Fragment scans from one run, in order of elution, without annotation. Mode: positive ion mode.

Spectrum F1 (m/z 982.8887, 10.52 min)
strong (>30%): 881.758
medium (5-30%): 640.502 614.481 855.750 639.485 578.513 100.114 603.534 965.748 74.099

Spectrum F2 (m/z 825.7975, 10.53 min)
strong (>30%): 552.506 551.503
medium (5-30%): 524.476
weak (<5%): 580.539 523.469

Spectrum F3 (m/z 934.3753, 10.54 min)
strong (>30%): 102.128 934.379 629.925
medium (5-30%): 74.099 613.888 605.556 627.547
weak (<5%): 628.912 100.113 625.520

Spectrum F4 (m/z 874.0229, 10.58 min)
strong (>30%): 577.512 576.494 786.593 600.508 575.500 551.506 856.846 601.524
medium (5-30%): 600.608 856.777

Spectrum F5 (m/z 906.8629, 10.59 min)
strong (>30%): 605.537 606.542 607.545 604.529
medium (5-30%): 603.527 608.555 889.801 609.560 602.519
weak (<5%): 632.560

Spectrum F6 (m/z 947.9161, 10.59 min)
strong (>30%): 88.113
medium (5-30%): 643.936 644.940 611.876 89.116 612.886 645.948
weak (<5%): 642.923 613.881

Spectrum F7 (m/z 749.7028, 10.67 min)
strong (>30%): 749.699
medium (5-30%): 100.113 320.198 369.354
weak (<5%): 371.361 101.118 370.348 732.770 319.202 319.185

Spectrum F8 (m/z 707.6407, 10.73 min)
strong (>30%): 707.646
medium (5-30%): 690.723 59.063 630.537 184.073 672.688 410.398 592.566 369.351
weak (<5%): 689.768

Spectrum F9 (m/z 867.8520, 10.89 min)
strong (>30%): 580.536 579.532

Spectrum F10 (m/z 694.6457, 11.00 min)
strong (>30%): 579.534
medium (5-30%): 369.351 694.646

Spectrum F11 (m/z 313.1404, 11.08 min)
strong (>30%): 149.023 91.055 313.144 205.087
medium (5-30%): 269.031
weak (<5%): 296.195 239.069 212.127 271.158 88.114

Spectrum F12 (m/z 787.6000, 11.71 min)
strong (>30%): 787.607 184.073
weak (<5%): 185.076 785.098 700.497 124.998 727.475 769.633

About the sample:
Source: Homo sapiens
Clinical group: control (non-SIDS death)
Method: positive mode
Material: postmortem serum
Study: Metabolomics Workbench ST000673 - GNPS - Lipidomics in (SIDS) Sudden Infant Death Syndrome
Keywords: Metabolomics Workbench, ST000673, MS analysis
